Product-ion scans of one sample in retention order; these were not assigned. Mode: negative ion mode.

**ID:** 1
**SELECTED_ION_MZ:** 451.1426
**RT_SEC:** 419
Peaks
mass_to_charge 234.0639 relInt 100.00,
mass_to_charge 276.0722 relInt 100.00,
mass_to_charge 80.9194 relInt 66.67,
mass_to_charge 89.0238 relInt 66.67,
mass_to_charge 115.0051 relInt 66.67,
mass_to_charge 332.0630 relInt 66.67,
mass_to_charge 71.0180 relInt 33.33,
mass_to_charge 73.0263 relInt 33.33,
mass_to_charge 78.9194 relInt 33.33,
mass_to_charge 83.0149 relInt 33.33,
mass_to_charge 101.0221 relInt 33.33,
mass_to_charge 113.0259 relInt 33.33,
mass_to_charge 123.9794 relInt 33.33,
mass_to_charge 126.0598 relInt 33.33,
mass_to_charge 133.0232 relInt 33.33,
mass_to_charge 140.0341 relInt 33.33,
mass_to_charge 154.0531 relInt 33.33,
mass_to_charge 193.0389 relInt 33.33,
mass_to_charge 195.0513 relInt 33.33,
mass_to_charge 235.0453 relInt 33.33,
mass_to_charge 253.0441 relInt 33.33,
mass_to_charge 279.0362 relInt 33.33,
mass_to_charge 350.0782 relInt 33.33,
mass_to_charge 388.1893 relInt 33.33,
mass_to_charge 407.1291 relInt 33.33,
mass_to_charge 249.1250 relInt 28.57,
mass_to_charge 254.0332 relInt 28.57,
mass_to_charge 266.0361 relInt 28.57

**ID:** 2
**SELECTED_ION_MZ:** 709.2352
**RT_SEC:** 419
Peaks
mass_to_charge 629.2415 relInt 100.00,
mass_to_charge 608.1435 relInt 34.21,
mass_to_charge 333.0573 relInt 20.52,
mass_to_charge 440.3023 relInt 13.68,
mass_to_charge 142.0552 relInt 6.84,
mass_to_charge 161.0448 relInt 6.84,
mass_to_charge 319.1287 relInt 6.84,
mass_to_charge 374.9937 relInt 6.84,
mass_to_charge 383.0674 relInt 6.84,
mass_to_charge 547.1495 relInt 6.84,
mass_to_charge 588.2844 relInt 6.84,
mass_to_charge 79.9540 relInt 5.86,
mass_to_charge 218.0112 relInt 5.86,
mass_to_charge 225.0092 relInt 5.86,
mass_to_charge 226.9951 relInt 5.86,
mass_to_charge 233.0738 relInt 5.86,
mass_to_charge 235.0862 relInt 5.86,
mass_to_charge 241.0337 relInt 5.86,
mass_to_charge 400.4226 relInt 5.86,
mass_to_charge 405.0477 relInt 5.86,
mass_to_charge 406.1005 relInt 5.86,
mass_to_charge 421.1303 relInt 5.86,
mass_to_charge 423.6546 relInt 5.86,
mass_to_charge 427.0049 relInt 5.86,
mass_to_charge 439.2267 relInt 5.86,
mass_to_charge 461.0742 relInt 5.86,
mass_to_charge 464.2208 relInt 5.86,
mass_to_charge 481.6830 relInt 5.86

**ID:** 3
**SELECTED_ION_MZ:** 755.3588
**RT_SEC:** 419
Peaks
mass_to_charge 709.2070 relInt 100.00,
mass_to_charge 636.2584 relInt 23.43,
mass_to_charge 737.3165 relInt 23.43,
mass_to_charge 377.1521 relInt 11.71,
mass_to_charge 608.1400 relInt 11.71,
mass_to_charge 629.2556 relInt 11.71,
mass_to_charge 711.3342 relInt 11.71,
mass_to_charge 317.1310 relInt 5.86,
mass_to_charge 333.0599 relInt 5.86,
mass_to_charge 418.1766 relInt 5.86,
mass_to_charge 447.1612 relInt 5.86,
mass_to_charge 518.2047 relInt 5.86,
mass_to_charge 547.1232 relInt 5.86,
mass_to_charge 673.2129 relInt 5.86,
mass_to_charge 675.2637 relInt 5.86,
mass_to_charge 709.3679 relInt 5.86,
mass_to_charge 747.5785 relInt 5.86,
mass_to_charge 318.1278 relInt 5.02,
mass_to_charge 325.1797 relInt 5.02,
mass_to_charge 388.1505 relInt 5.02,
mass_to_charge 545.9832 relInt 5.02,
mass_to_charge 583.1997 relInt 5.02,
mass_to_charge 606.2701 relInt 5.02,
mass_to_charge 616.2834 relInt 5.02,
mass_to_charge 621.2403 relInt 5.02,
mass_to_charge 635.2804 relInt 5.02,
mass_to_charge 649.2159 relInt 5.02,
mass_to_charge 654.2673 relInt 5.02

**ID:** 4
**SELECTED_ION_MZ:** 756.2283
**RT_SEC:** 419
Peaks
mass_to_charge 306.1341 relInt 100.00,
mass_to_charge 738.3089 relInt 100.00,
mass_to_charge 449.1783 relInt 66.62,
mass_to_charge 636.2761 relInt 66.62,
mass_to_charge 712.3241 relInt 66.62,
mass_to_charge 262.1082 relInt 33.31,
mass_to_charge 333.0599 relInt 33.31,
mass_to_charge 377.1576 relInt 33.31,
mass_to_charge 458.0495 relInt 33.31,
mass_to_charge 486.1935 relInt 33.31,
mass_to_charge 561.9718 relInt 33.31,
mass_to_charge 637.2442 relInt 33.31,
mass_to_charge 737.3165 relInt 33.31,
mass_to_charge 753.8238 relInt 33.31,
mass_to_charge 319.1437 relInt 28.57,
mass_to_charge 494.5927 relInt 28.57,
mass_to_charge 532.1751 relInt 28.57,
mass_to_charge 552.2003 relInt 28.57,
mass_to_charge 554.1041 relInt 28.57,
mass_to_charge 562.0884 relInt 28.57,
mass_to_charge 573.1807 relInt 28.57,
mass_to_charge 584.3677 relInt 28.57,
mass_to_charge 599.2112 relInt 28.57,
mass_to_charge 600.1989 relInt 28.57,
mass_to_charge 608.2614 relInt 28.57,
mass_to_charge 608.9998 relInt 28.57,
mass_to_charge 615.2756 relInt 28.57,
mass_to_charge 624.2141 relInt 28.57

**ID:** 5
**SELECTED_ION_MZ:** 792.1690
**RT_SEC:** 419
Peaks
mass_to_charge 458.0616 relInt 100.00,
mass_to_charge 756.1870 relInt 17.31,
mass_to_charge 333.0522 relInt 11.54,
mass_to_charge 346.1531 relInt 11.54,
mass_to_charge 282.0208 relInt 5.77,
mass_to_charge 315.0498 relInt 5.77,
mass_to_charge 339.2047 relInt 5.77,
mass_to_charge 732.2082 relInt 5.77,
mass_to_charge 756.3455 relInt 5.77,
mass_to_charge 61.9914 relInt 4.94,
mass_to_charge 124.0076 relInt 4.94,
mass_to_charge 127.0431 relInt 4.94,
mass_to_charge 140.0324 relInt 4.94,
mass_to_charge 227.0226 relInt 4.94,
mass_to_charge 259.0389 relInt 4.94,
mass_to_charge 266.0842 relInt 4.94,
mass_to_charge 270.1664 relInt 4.94,
mass_to_charge 274.0236 relInt 4.94,
mass_to_charge 278.8461 relInt 4.94,
mass_to_charge 286.0042 relInt 4.94,
mass_to_charge 314.0703 relInt 4.94,
mass_to_charge 332.2372 relInt 4.94,
mass_to_charge 340.2149 relInt 4.94,
mass_to_charge 425.1629 relInt 4.94,
mass_to_charge 447.9401 relInt 4.94,
mass_to_charge 460.0638 relInt 4.94,
mass_to_charge 460.8811 relInt 4.94,
mass_to_charge 545.1921 relInt 4.94

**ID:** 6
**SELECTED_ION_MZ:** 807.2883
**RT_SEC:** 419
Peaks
mass_to_charge 458.0616 relInt 100.00,
mass_to_charge 683.2480 relInt 66.67,
mass_to_charge 727.2769 relInt 66.67,
mass_to_charge 333.0573 relInt 33.33,
mass_to_charge 747.1521 relInt 33.33,
mass_to_charge 763.2560 relInt 33.33,
mass_to_charge 789.2925 relInt 33.33,
mass_to_charge 792.2920 relInt 33.33,
mass_to_charge 805.3674 relInt 33.33,
mass_to_charge 86.0224 relInt 28.57,
mass_to_charge 112.9826 relInt 28.57,
mass_to_charge 123.9997 relInt 28.57,
mass_to_charge 238.0366 relInt 28.57,
mass_to_charge 259.0412 relInt 28.57,
mass_to_charge 318.1053 relInt 28.57,
mass_to_charge 346.0694 relInt 28.57,
mass_to_charge 347.0086 relInt 28.57,
mass_to_charge 355.1951 relInt 28.57,
mass_to_charge 399.4642 relInt 28.57,
mass_to_charge 423.2266 relInt 28.57,
mass_to_charge 453.1841 relInt 28.57,
mass_to_charge 463.0679 relInt 28.57,
mass_to_charge 473.1623 relInt 28.57,
mass_to_charge 503.1522 relInt 28.57,
mass_to_charge 533.1708 relInt 28.57,
mass_to_charge 563.2184 relInt 28.57,
mass_to_charge 575.1404 relInt 28.57,
mass_to_charge 584.1945 relInt 28.57

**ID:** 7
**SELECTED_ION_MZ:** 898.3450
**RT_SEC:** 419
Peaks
mass_to_charge 807.2628 relInt 100.00,
mass_to_charge 839.2362 relInt 60.02,
mass_to_charge 380.0698 relInt 40.02,
mass_to_charge 503.2026 relInt 40.02,
mass_to_charge 333.0522 relInt 20.01,
mass_to_charge 353.0240 relInt 20.01,
mass_to_charge 394.0395 relInt 20.01,
mass_to_charge 412.1093 relInt 20.01,
mass_to_charge 458.0586 relInt 20.01,
mass_to_charge 593.0865 relInt 20.01,
mass_to_charge 726.0457 relInt 20.01,
mass_to_charge 726.2199 relInt 20.01,
mass_to_charge 880.2825 relInt 20.01,
mass_to_charge 96.9605 relInt 17.14,
mass_to_charge 133.0102 relInt 17.14,
mass_to_charge 260.0260 relInt 17.14,
mass_to_charge 265.0651 relInt 17.14,
mass_to_charge 282.0750 relInt 17.14,
mass_to_charge 329.1016 relInt 17.14,
mass_to_charge 335.0350 relInt 17.14,
mass_to_charge 351.0544 relInt 17.14,
mass_to_charge 393.7104 relInt 17.14,
mass_to_charge 439.1530 relInt 17.14,
mass_to_charge 459.9523 relInt 17.14,
mass_to_charge 652.1805 relInt 17.14,
mass_to_charge 709.1957 relInt 17.14,
mass_to_charge 724.1083 relInt 17.14,
mass_to_charge 725.1259 relInt 17.14

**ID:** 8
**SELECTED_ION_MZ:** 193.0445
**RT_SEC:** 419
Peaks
mass_to_charge 78.9605 relInt 100.00,
mass_to_charge 87.0066 relInt 50.00,
mass_to_charge 105.0314 relInt 50.00,
mass_to_charge 174.8927 relInt 50.00,
mass_to_charge 59.0128 relInt 42.85,
mass_to_charge 71.0179 relInt 42.85,
mass_to_charge 73.0262 relInt 42.85,
mass_to_charge 85.0294 relInt 42.85,
mass_to_charge 97.9357 relInt 42.85,
mass_to_charge 102.9620 relInt 42.85,
mass_to_charge 114.9372 relInt 42.85,
mass_to_charge 135.9811 relInt 42.85,
mass_to_charge 157.8947 relInt 42.85

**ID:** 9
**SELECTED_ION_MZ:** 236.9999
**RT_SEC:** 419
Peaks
mass_to_charge 43.0030 relInt 100.00,
mass_to_charge 111.0830 relInt 66.65,
mass_to_charge 175.0340 relInt 66.65,
mass_to_charge 59.0128 relInt 33.33,
mass_to_charge 61.9935 relInt 33.33,
mass_to_charge 71.0108 relInt 33.33,
mass_to_charge 78.9630 relInt 33.33,
mass_to_charge 120.9761 relInt 33.33,
mass_to_charge 138.9899 relInt 33.33,
mass_to_charge 158.9684 relInt 33.33,
mass_to_charge 218.8604 relInt 33.33,
mass_to_charge 66.0340 relInt 28.56,
mass_to_charge 77.0418 relInt 28.56,
mass_to_charge 96.9590 relInt 28.56,
mass_to_charge 98.0386 relInt 28.56,
mass_to_charge 108.9986 relInt 28.56,
mass_to_charge 114.9673 relInt 28.56,
mass_to_charge 116.9330 relInt 28.56,
mass_to_charge 134.9588 relInt 28.56,
mass_to_charge 153.0916 relInt 28.56,
mass_to_charge 176.8757 relInt 28.56

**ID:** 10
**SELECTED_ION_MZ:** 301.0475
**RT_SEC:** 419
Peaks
mass_to_charge 134.9882 relInt 100.00,
mass_to_charge 241.0116 relInt 100.00,
mass_to_charge 59.0150 relInt 66.65,
mass_to_charge 61.9891 relInt 66.65,
mass_to_charge 78.9668 relInt 33.33,
mass_to_charge 138.9832 relInt 33.33,
mass_to_charge 154.0267 relInt 33.33,
mass_to_charge 158.9542 relInt 33.33,
mass_to_charge 225.0174 relInt 33.33,
mass_to_charge 254.9677 relInt 33.33,
mass_to_charge 41.0049 relInt 28.56,
mass_to_charge 58.0281 relInt 28.56,
mass_to_charge 71.0369 relInt 28.56,
mass_to_charge 73.0455 relInt 28.56,
mass_to_charge 74.0228 relInt 28.56,
mass_to_charge 83.0493 relInt 28.56,
mass_to_charge 89.0237 relInt 28.56,
mass_to_charge 98.0219 relInt 28.56,
mass_to_charge 120.9699 relInt 28.56,
mass_to_charge 126.9020 relInt 28.56,
mass_to_charge 131.0771 relInt 28.56,
mass_to_charge 137.0796 relInt 28.56,
mass_to_charge 139.1125 relInt 28.56,
mass_to_charge 140.0156 relInt 28.56,
mass_to_charge 143.0483 relInt 28.56,
mass_to_charge 152.0882 relInt 28.56,
mass_to_charge 152.8674 relInt 28.56,
mass_to_charge 156.0618 relInt 28.56

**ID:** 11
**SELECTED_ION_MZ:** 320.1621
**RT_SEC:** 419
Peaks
mass_to_charge 61.9869 relInt 100.00,
mass_to_charge 257.1558 relInt 6.44,
mass_to_charge 45.9949 relInt 4.83,
mass_to_charge 87.0092 relInt 3.22,
mass_to_charge 201.0432 relInt 3.22,
mass_to_charge 74.0119 relInt 1.61,
mass_to_charge 88.0162 relInt 1.61,
mass_to_charge 115.0005 relInt 1.61,
mass_to_charge 120.9622 relInt 1.61,
mass_to_charge 127.0350 relInt 1.61,
mass_to_charge 130.0863 relInt 1.61,
mass_to_charge 143.0534 relInt 1.61,
mass_to_charge 155.0400 relInt 1.61,
mass_to_charge 156.0249 relInt 1.61,
mass_to_charge 203.9990 relInt 1.61,
mass_to_charge 302.0388 relInt 1.61,
mass_to_charge 59.0128 relInt 1.38,
mass_to_charge 72.9914 relInt 1.38,
mass_to_charge 78.9580 relInt 1.38,
mass_to_charge 81.0344 relInt 1.38,
mass_to_charge 94.0258 relInt 1.38,
mass_to_charge 96.9673 relInt 1.38,
mass_to_charge 100.0399 relInt 1.38,
mass_to_charge 116.0154 relInt 1.38,
mass_to_charge 119.0379 relInt 1.38,
mass_to_charge 136.0057 relInt 1.38,
mass_to_charge 140.0306 relInt 1.38,
mass_to_charge 141.0318 relInt 1.38

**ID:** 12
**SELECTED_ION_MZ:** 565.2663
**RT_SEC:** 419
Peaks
mass_to_charge 477.1808 relInt 100.00,
mass_to_charge 521.2092 relInt 92.72,
mass_to_charge 175.0712 relInt 13.28,
mass_to_charge 272.0797 relInt 13.28,
mass_to_charge 313.1242 relInt 13.28,
mass_to_charge 357.1387 relInt 13.28,
mass_to_charge 401.1676 relInt 13.28,
mass_to_charge 112.9586 relInt 8.85,
mass_to_charge 145.0605 relInt 8.85,
mass_to_charge 185.0552 relInt 8.85,
mass_to_charge 224.0635 relInt 8.85,
mass_to_charge 227.0668 relInt 8.85,
mass_to_charge 306.0747 relInt 8.85,
mass_to_charge 333.0493 relInt 8.85,
mass_to_charge 420.1700 relInt 8.85,
mass_to_charge 59.0150 relInt 4.43,
mass_to_charge 74.0216 relInt 4.43,
mass_to_charge 96.9577 relInt 4.43,
mass_to_charge 127.0524 relInt 4.43,
mass_to_charge 131.0401 relInt 4.43,
mass_to_charge 238.0775 relInt 4.43,
mass_to_charge 249.0604 relInt 4.43,
mass_to_charge 271.0445 relInt 4.43,
mass_to_charge 295.1400 relInt 4.43,
mass_to_charge 304.0179 relInt 4.43,
mass_to_charge 308.0595 relInt 4.43,
mass_to_charge 383.1137 relInt 4.43,
mass_to_charge 459.1776 relInt 4.43

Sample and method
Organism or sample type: Haliotis discus hannai
MS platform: ABI Sciex 5600 TripleTOF
Study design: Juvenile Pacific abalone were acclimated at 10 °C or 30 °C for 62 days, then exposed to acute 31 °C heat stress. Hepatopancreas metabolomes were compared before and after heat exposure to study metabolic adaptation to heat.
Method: negative ion mode, HILIC
Acclimation: 30 °C for 62 days
Treatment: 31 °C acute heat for 3 hours
Material: hepatopancreas
Sample: heat exposure: group H exposure to 31°C for 3hours
Title: Metabolomics Adaptation of Juvenile Pacific Abalone Haliotis discus hannai to Heat Stress
Repository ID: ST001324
